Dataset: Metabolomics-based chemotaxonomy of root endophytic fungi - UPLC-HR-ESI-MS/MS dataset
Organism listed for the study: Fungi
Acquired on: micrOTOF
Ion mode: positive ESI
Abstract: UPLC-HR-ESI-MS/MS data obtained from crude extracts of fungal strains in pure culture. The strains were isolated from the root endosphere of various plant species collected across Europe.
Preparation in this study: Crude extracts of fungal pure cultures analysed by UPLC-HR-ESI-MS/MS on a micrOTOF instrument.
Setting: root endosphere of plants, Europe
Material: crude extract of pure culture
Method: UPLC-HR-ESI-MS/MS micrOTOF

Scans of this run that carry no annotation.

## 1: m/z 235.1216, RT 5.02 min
<m_z>97.0056 97.0118 105.0667 107.0879 111.0742 115.0515 117.0630 118.0684 119.0850 121.0265 121.0614 121.0964 128.0566 159.1054</m_z>
<RelativeIntensity>0.398 0.422 0.711 0.879 0.385 0.590 0.590 0.398 1.000 0.470 0.663 0.819 0.952 0.916</RelativeIntensity>

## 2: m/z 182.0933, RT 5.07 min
<m_z>97.9650 102.1192 102.1256 105.0406 112.9292 112.9360 117.0493 117.0562 130.0696 152.0481 152.0559 152.0638 163.0550 163.0631</m_z>
<RelativeIntensity>0.800 0.657 0.771 0.657 0.800 1.000 0.971 0.657 0.800 0.686 0.914 0.657 1.000 0.886</RelativeIntensity>

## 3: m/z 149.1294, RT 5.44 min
<m_z>125.1412 127.2100</m_z>
<RelativeIntensity>1.000 1.000</RelativeIntensity>

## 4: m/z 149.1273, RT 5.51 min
<m_z>108.0627 115.0515 115.0720 120.0434 131.0420</m_z>
<RelativeIntensity>0.960 0.920 0.960 0.320 1.000</RelativeIntensity>

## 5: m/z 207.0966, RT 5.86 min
<m_z>105.0406 105.0667 115.0515 117.0630 119.0781 131.0929 135.0711 138.1292 140.0091 148.9317 149.0480 151.0395 159.0813 161.0741</m_z>
<RelativeIntensity>0.367 1.000 0.617 0.767 0.433 0.517 0.467 0.367 0.517 0.400 0.533 0.383 0.400 0.550</RelativeIntensity>

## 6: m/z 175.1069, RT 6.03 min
<m_z>103.0519 105.0667 107.0418 115.0515 117.0630 119.0919 121.0684 127.0524 128.0566 131.0856 145.0587 146.0625 159.0733 160.0762</m_z>
<RelativeIntensity>0.901 0.641 0.443 0.748 0.473 0.641 0.382 0.534 0.718 0.282 1.000 0.374 0.611 0.267</RelativeIntensity>

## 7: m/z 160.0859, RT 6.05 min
<m_z>103.0519 117.1592 125.1128 127.0668 144.0432 146.1008</m_z>
<RelativeIntensity>0.432 0.297 0.324 0.567 1.000 0.729</RelativeIntensity>

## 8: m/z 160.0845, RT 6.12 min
<m_z>128.9998 129.0071 129.0143 129.0215</m_z>
<RelativeIntensity>0.308 0.872 1.000 0.487</RelativeIntensity>

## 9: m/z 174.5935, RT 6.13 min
<m_z>114.0794 117.0699 119.0088 125.0985</m_z>
<RelativeIntensity>0.869 1.000 0.447 0.211</RelativeIntensity>

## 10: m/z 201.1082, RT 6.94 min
<m_z>105.0667 116.0551 118.9811 128.0638 129.0720 130.0769 141.0632 142.0757 143.0767 146.9465 151.0161 160.0681 173.0490 187.0827</m_z>
<RelativeIntensity>0.296 0.296 0.261 0.487 0.235 0.235 0.443 1.000 0.383 0.244 0.261 0.287 0.278 0.261</RelativeIntensity>

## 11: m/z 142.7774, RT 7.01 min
<m_z>125.1128</m_z>
<RelativeIntensity>1.000</RelativeIntensity>

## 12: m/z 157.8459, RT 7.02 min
<m_z>155.9017 155.9492</m_z>
<RelativeIntensity>0.667 1.000</RelativeIntensity>
